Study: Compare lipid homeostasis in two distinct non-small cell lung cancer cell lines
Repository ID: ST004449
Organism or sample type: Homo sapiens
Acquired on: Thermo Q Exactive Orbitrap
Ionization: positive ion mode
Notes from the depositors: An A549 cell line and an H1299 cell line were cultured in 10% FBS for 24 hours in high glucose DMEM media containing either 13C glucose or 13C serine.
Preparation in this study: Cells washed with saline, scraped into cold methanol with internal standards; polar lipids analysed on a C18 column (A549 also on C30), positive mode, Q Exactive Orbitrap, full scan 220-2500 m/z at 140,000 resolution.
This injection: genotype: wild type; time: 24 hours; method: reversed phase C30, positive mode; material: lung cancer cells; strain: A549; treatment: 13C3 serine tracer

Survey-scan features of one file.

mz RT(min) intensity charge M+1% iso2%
791.732 25.38 1.8e5 - - -
789.667 25.39 4.1e5 - - -
740.601 25.39 2.1e5 - - -
680.481 25.39 1.7e5 - - -
921.699 25.39 1.7e5 - - -
537.524 25.40 7.8e5 1 42 -
284.294 25.40 3.1e5 - - -
479.319 25.40 2.2e5 - - -
355.299 25.40 1.8e5 - - -
1269.143 25.40 1.7e5 - - -
838.821 25.42 6.1e5 1 51 -
810.791 25.42 5.7e5 1 76 40
788.667 25.42 4.3e5 - - -
367.336 25.42 3.2e5 - - -
467.262 25.42 3.0e5 - - -
732.547 25.42 2.4e5 - - -
757.698 25.42 1.9e5 - - -
755.742 25.42 1.9e5 - - -
712.643 25.43 2.0e5 - - -
606.970 25.43 1.8e5 - - -
715.633 25.45 3.0e5 - - -
941.855 25.45 2.4e5 - - -
297.082 25.45 2.0e5 - - -
223.064 25.45 1.9e5 - - -
905.698 25.46 1.8e5 - - -
880.830 25.48 2.2e5 - - -
609.593 25.48 2.0e5 - - -
622.633 25.49 2.5e5 - - -
972.896 25.49 2.1e5 - - -
974.910 25.49 2.1e5 - - -
1034.910 25.49 1.9e5 - - -
919.880 25.49 1.9e5 - - -
718.645 25.50 2.6e5 - - -
937.821 25.50 2.4e5 1 92 -
787.708 25.50 2.1e5 - - -
697.589 25.50 2.0e5 - - -
519.907 25.50 1.9e5 - - -
433.343 25.55 2.1e5 - - -
674.619 25.55 1.9e5 - - -
772.693 25.56 2.5e5 - - -
1080.930 25.58 7.5e5 1 78 81
946.880 25.58 3.5e5 - - -
1108.957 25.58 2.7e5 - - -
710.517 25.58 1.7e5 - - -
575.320 25.59 4.0e5 - - -
792.738 25.59 1.7e5 - - -
911.805 25.62 5.4e5 1 86 30
643.604 25.62 2.9e5 - - -
817.722 25.62 2.0e5 - - -
1130.941 25.62 1.8e5 - - -
421.299 25.63 2.1e5 - - -
537.506 25.63 1.7e5 - - -
789.613 25.65 2.8e5 - - -
776.685 25.65 2.3e5 - - -
1109.963 25.65 2.3e5 - - -
565.537 25.65 1.9e5 - - -
813.714 25.65 1.9e5 - - -
922.879 25.66 6.1e5 - - -
579.535 25.66 2.4e5 - - -
1056.967 25.66 2.0e5 - - -
715.633 25.66 2.0e5 - - -
269.247 25.66 1.7e5 - - -
548.928 25.67 2.3e5 - - -
442.301 25.67 1.8e5 - - -
885.789 25.69 6.2e5 1 60 27
894.848 25.69 4.3e5 1 71 -
921.868 25.69 3.0e5 - - -
996.914 25.69 2.6e5 - - -
923.883 25.70 3.4e5 - - -
776.665 25.70 1.9e5 - - -
866.715 25.72 3.6e5 1 60 54
815.779 25.72 2.7e5 - - -
1106.944 25.72 2.4e5 - - -
773.730 25.72 2.3e5 - - -
505.327 25.73 1.7e5 - - -
724.729 25.74 3.0e5 - - -
478.402 25.74 1.9e5 - - -
789.725 25.74 1.7e5 - - -
1060.928 25.76 2.6e5 1 62 -
1034.911 25.79 3.6e5 - - -
770.680 25.79 2.9e5 1 63 -
974.910 25.79 2.0e5 - - -
972.896 25.79 1.9e5 - - -
635.990 25.79 1.9e5 - - -
773.692 25.80 2.4e5 - - -
770.716 25.80 1.8e5 - - -
740.704 25.82 6.3e5 - - -
1011.909 25.82 6.2e5 - - -
1010.914 25.82 3.3e5 - - -
1036.925 25.82 2.6e5 - - -
792.738 25.82 2.2e5 - - -
509.475 25.82 2.2e5 - - -
712.642 25.82 2.0e5 - - -
680.579 25.82 2.0e5 - - -
694.718 25.82 2.0e5 - - -
424.212 25.82 1.9e5 - - -
726.612 25.82 1.7e5 - - -
646.633 25.83 3.1e5 - - -
757.697 25.83 2.2e5 - - -
996.913 25.83 2.2e5 - - -
688.604 25.83 1.9e5 - - -
743.720 25.83 1.8e5 - - -
232.096 25.83 1.8e5 - - -
365.302 25.83 1.8e5 - - -
946.880 25.84 3.8e5 - - -
326.313 25.84 2.3e5 - - -
740.575 25.84 2.2e5 - - -
695.644 25.84 2.1e5 - - -
260.157 25.84 1.9e5 - - -
444.280 25.84 1.9e5 - - -
1246.161 25.84 1.8e5 - - -
275.164 25.84 1.7e5 - - -
672.490 25.84 1.7e5 - - -
490.384 25.86 2.6e5 - - -
466.379 25.86 1.9e5 - - -
941.855 25.87 3.6e5 - - -
726.686 25.87 3.2e5 - - -
851.620 25.87 3.0e5 - - -
817.722 25.87 2.8e5 - - -
740.601 25.87 2.3e5 - - -
539.312 25.87 2.2e5 - - -
782.696 25.87 2.1e5 - - -
443.183 25.87 2.0e5 - - -
734.695 25.89 1.9e5 - - -
776.684 25.90 1.8e5 - - -
478.402 25.92 2.2e5 - - -
764.678 25.93 3.1e5 - - -
799.738 25.93 2.1e5 - - -
755.742 25.93 1.9e5 - - -
297.082 25.93 1.8e5 - - -
450.284 25.94 4.1e5 - - -
920.864 25.94 4.0e5 1 79 -
798.691 25.94 2.6e5 - - -
757.697 25.94 1.9e5 - - -
797.722 25.94 1.9e5 - - -
1035.915 25.96 2.7e5 - - -
815.778 25.96 2.5e5 - - -
697.587 25.96 2.4e5 - - -
786.744 25.96 2.4e5 - - -
921.700 25.96 1.8e5 - - -
519.405 25.97 2.1e5 - - -
695.644 25.97 1.8e5 - - -
726.686 26.00 2.7e5 - - -
606.468 26.00 2.4e5 - - -
1068.929 26.00 2.0e5 - - -
1037.928 26.00 1.8e5 - - -
548.426 26.01 2.7e5 - - -
356.227 26.01 2.1e5 - - -
609.593 26.01 2.0e5 - - -
1252.142 26.01 1.9e5 - - -
789.612 26.01 1.8e5 - - -
519.907 26.01 1.8e5 - - -
1014.914 26.03 4.9e5 - - -
463.389 26.03 4.4e5 - - -
1009.900 26.03 3.4e5 - - -
1008.896 26.03 3.2e5 - - -
732.546 26.03 1.9e5 - - -
415.332 26.03 1.8e5 - - -
635.489 26.03 1.8e5 - - -
432.274 26.04 5.8e5 - - -
919.881 26.04 2.0e5 - - -
787.710 26.04 1.8e5 - - -
894.847 26.06 4.0e5 1 49 -
664.509 26.06 2.2e5 - - -
789.725 26.06 1.9e5 - - -
223.064 26.06 1.9e5 - - -
367.269 26.06 1.7e5 - - -
892.868 26.07 2.8e5 1 78 -
711.687 26.08 1.8e5 - - -
864.838 26.10 4.6e5 1 75 -
1269.141 26.10 1.7e5 - - -
1014.945 26.11 7.7e5 - - -
312.253 26.13 1.8e5 - - -
986.912 26.14 7.9e5 1 94 -
566.086 26.14 2.2e5 - - -
433.343 26.16 2.3e5 - - -
789.613 26.18 2.1e5 - - -
331.217 26.18 1.8e5 - - -
565.555 26.20 8.6e5 - - -
673.589 26.20 7.2e5 1 47 -
566.559 26.20 5.3e5 - - -
866.853 26.20 4.8e5 1 65 -
818.716 26.20 3.9e5 - - -
952.888 26.20 3.1e5 - - -
465.404 26.20 2.5e5 - - -
796.712 26.20 2.4e5 - - -
847.655 26.20 2.1e5 - - -
1325.194 26.20 2.0e5 - - -
424.212 26.20 1.9e5 - - -
273.097 26.20 1.9e5 - - -
673.529 26.20 1.9e5 - - -
965.862 26.21 6.6e5 - - -
695.644 26.21 3.3e5 - - -
998.920 26.21 1.9e5 - - -
388.378 26.23 7.2e5 1 29 -
772.728 26.23 4.8e5 - - -
696.668 26.23 4.8e5 - - -
1110.968 26.23 4.7e5 1 70 54
622.632 26.23 3.0e5 - - -
509.475 26.23 2.7e5 - - -
799.739 26.23 2.7e5 - - -
408.286 26.23 2.7e5 - - -
481.443 26.23 2.6e5 - - -
724.729 26.23 2.5e5 - - -
405.227 26.23 2.5e5 - - -
715.634 26.23 2.5e5 - - -
537.506 26.23 2.4e5 - - -
674.505 26.23 2.2e5 - - -
974.911 26.23 2.0e5 - - -
402.357 26.23 1.8e5 - - -
1063.946 26.23 1.7e5 - - -
740.575 26.24 3.0e5 - - -
757.697 26.24 2.7e5 - - -
1058.866 26.24 1.9e5 - - -
388.219 26.24 1.8e5 - - -
577.447 26.26 2.7e5 2 115 -
941.855 26.26 2.7e5 - - -
815.779 26.26 2.4e5 - - -
996.915 26.26 2.3e5 - - -
726.611 26.26 2.0e5 - - -
787.710 26.26 2.0e5 - - -
387.345 26.26 1.9e5 - - -
606.468 26.27 2.1e5 - - -
478.402 26.27 1.9e5 - - -
831.773 26.27 1.8e5 - - -
677.692 26.27 1.7e5 - - -
1056.927 26.28 5.4e5 1 59 -
1108.962 26.28 4.7e5 1 78 -
755.743 26.28 2.0e5 - - -
1084.948 26.34 5.2e5 1 65 -
1015.923 26.35 3.0e5 - - -
941.855 26.38 2.4e5 - - -
384.207 26.40 1.7e5 - - -
1037.930 26.41 2.4e5 - - -
647.572 26.41 2.4e5 - - -
1056.967 26.41 2.3e5 - - -
518.259 26.41 2.0e5 - - -
772.695 26.43 4.8e5 1 48 -
386.196 26.43 2.9e5 - - -
665.461 26.43 2.3e5 - - -
922.880 26.43 2.0e5 - - -
720.624 26.44 2.2e5 - - -
913.820 26.44 2.1e5 - - -
1036.926 26.44 2.1e5 - - -
1007.863 26.44 2.1e5 - - -
1000.926 26.44 2.1e5 - - -
712.642 26.44 1.8e5 - - -
789.725 26.44 1.7e5 - - -
996.913 26.45 2.7e5 - - -
950.911 26.45 2.1e5 - - -
851.620 26.45 1.9e5 - - -
690.641 26.48 1.8e5 - - -
1064.955 26.50 1.9e5 - - -
1008.963 26.52 2.6e5 - - -
975.914 26.52 2.2e5 - - -
680.481 26.52 2.2e5 - - -
389.382 26.52 1.9e5 - - -
613.567 26.52 1.9e5 - - -
422.204 26.52 1.8e5 - - -
1246.161 26.54 1.9e5 - - -
367.269 26.57 2.3e5 - - -
724.729 26.57 2.3e5 - - -
920.884 26.57 1.7e5 - - -
974.911 26.58 3.7e5 - - -
616.463 26.58 2.6e5 - - -
481.443 26.58 1.9e5 - - -
776.685 26.60 1.9e5 - - -
1056.925 26.61 6.4e5 1 54 -
732.546 26.61 2.2e5 - - -
764.678 26.62 3.3e5 - - -
697.588 26.62 2.2e5 - - -
787.710 26.62 2.1e5 - - -
430.389 26.62 1.8e5 - - -
1041.928 26.64 2.1e5 - - -
695.694 26.64 2.0e5 - - -
433.278 26.67 2.3e5 - - -
799.739 26.67 2.1e5 - - -
757.696 26.69 2.3e5 - - -
740.726 26.69 2.2e5 - - -
921.700 26.69 1.9e5 - - -
815.735 26.69 1.8e5 - - -
465.405 26.69 1.7e5 - - -
492.404 26.71 2.3e5 - - -
1247.168 26.71 2.2e5 - - -
331.217 26.71 1.8e5 - - -
457.241 26.71 1.7e5 - - -
1062.941 26.72 3.8e5 1 78 -
919.881 26.72 1.8e5 - - -
542.338 26.74 2.5e5 - - -
1026.953 26.76 2.8e5 - - -
444.280 26.76 1.9e5 - - -
1064.954 26.78 2.3e5 1 88 -
421.299 26.81 2.1e5 - - -
527.319 26.81 1.9e5 - - -
1036.927 26.82 3.7e5 - - -
239.149 26.84 2.4e5 - - -
251.185 26.84 1.8e5 - - -
1056.965 26.86 3.0e5 - - -
519.405 26.86 2.8e5 - - -
651.640 26.86 2.3e5 - - -
998.923 26.86 2.1e5 - - -
518.260 26.86 1.9e5 - - -
283.282 26.88 1.9e5 - - -
1016.959 26.89 7.2e5 1 71 -
1044.955 26.89 3.2e5 - - -
786.744 26.89 2.8e5 - - -
1007.862 26.89 2.2e5 - - -
770.716 26.89 2.0e5 - - -
1112.979 26.89 1.8e5 - - -
726.611 26.91 1.7e5 - - -
996.913 26.92 2.4e5 - - -
922.880 26.92 2.4e5 - - -
851.621 26.92 1.9e5 - - -
718.645 26.93 1.9e5 - - -
437.345 26.95 2.4e5 - - -
1252.142 26.95 2.0e5 - - -
740.602 26.96 2.0e5 - - -
715.633 26.98 2.1e5 - - -
866.853 26.99 2.5e5 - - -
443.183 26.99 1.8e5 - - -
577.447 27.01 2.9e5 - - -
724.729 27.01 2.6e5 - - -
740.726 27.01 2.5e5 - - -
773.731 27.01 2.4e5 - - -
1040.963 27.01 2.3e5 - - -
847.655 27.01 2.2e5 - - -
519.907 27.01 2.0e5 - - -
609.593 27.02 2.1e5 - - -
1086.961 27.02 2.1e5 - - -
919.881 27.02 1.8e5 - - -
433.277 27.02 1.7e5 - - -
818.716 27.05 4.3e5 - - -
1110.976 27.05 3.2e5 - - -
542.338 27.05 1.9e5 - - -
286.231 27.06 3.2e5 - - -
680.481 27.06 2.6e5 - - -
356.227 27.06 2.5e5 - - -
720.625 27.06 2.4e5 - - -
498.285 27.06 2.2e5 - - -
433.343 27.06 2.0e5 - - -
424.212 27.06 1.8e5 - - -
673.529 27.08 2.1e5 - - -
815.735 27.08 1.9e5 - - -
233.111 27.08 1.8e5 - - -
430.389 27.08 1.7e5 - - -
606.468 27.09 2.9e5 - - -
370.352 27.09 2.5e5 - - -
565.536 27.09 1.8e5 - - -
674.505 27.10 3.2e5 - - -
921.700 27.10 2.9e5 - - -
421.299 27.10 2.3e5 - - -
696.648 27.10 2.0e5 - - -
695.694 27.10 1.7e5 - - -
937.695 27.12 1.7e5 - - -
365.302 27.13 2.0e5 - - -
387.345 27.13 1.7e5 - - -
1027.959 27.16 1.9e5 - - -
415.332 27.18 1.9e5 - - -
1064.958 27.20 2.0e5 - - -
260.157 27.20 1.8e5 - - -
789.725 27.22 1.9e5 - - -
950.914 27.22 1.9e5 - - -
1015.946 27.23 2.2e5 - - -
700.639 27.25 6.5e5 - - -
962.735 27.25 2.6e5 - - -
643.578 27.25 1.9e5 - - -
732.546 27.25 1.9e5 - - -
1003.946 27.25 1.9e5 - - -
256.246 27.26 3.0e5 - - -
519.405 27.26 2.3e5 - - -
388.219 27.26 2.1e5 - - -
421.299 27.26 1.8e5 - - -
1110.977 27.28 5.8e5 1 79 70
1026.953 27.28 2.6e5 - - -
1008.962 27.28 2.3e5 - - -
466.380 27.28 2.1e5 - - -
905.699 27.28 2.1e5 - - -
415.332 27.28 2.0e5 - - -
978.939 27.28 2.0e5 - - -
615.487 27.28 1.8e5 - - -
485.273 27.28 1.8e5 - - -
738.744 27.29 2.6e5 - - -
782.696 27.29 2.2e5 - - -
743.720 27.29 1.8e5 - - -
1002.942 27.32 3.5e5 - - -
444.280 27.32 2.3e5 - - -
433.343 27.32 2.1e5 - - -
697.587 27.32 1.9e5 - - -
1084.961 27.33 6.6e5 1 97 76
519.906 27.36 2.0e5 - - -
418.258 27.36 2.0e5 - - -
370.353 27.37 3.2e5 - - -
555.251 27.37 2.5e5 - - -
1087.965 27.37 2.3e5 - - -
481.443 27.37 2.2e5 - - -
690.641 27.37 2.0e5 - - -
1040.962 27.37 1.9e5 - - -
996.914 27.39 1.9e5 - - -
526.316 27.40 3.9e5 - - -
367.269 27.43 2.7e5 - - -
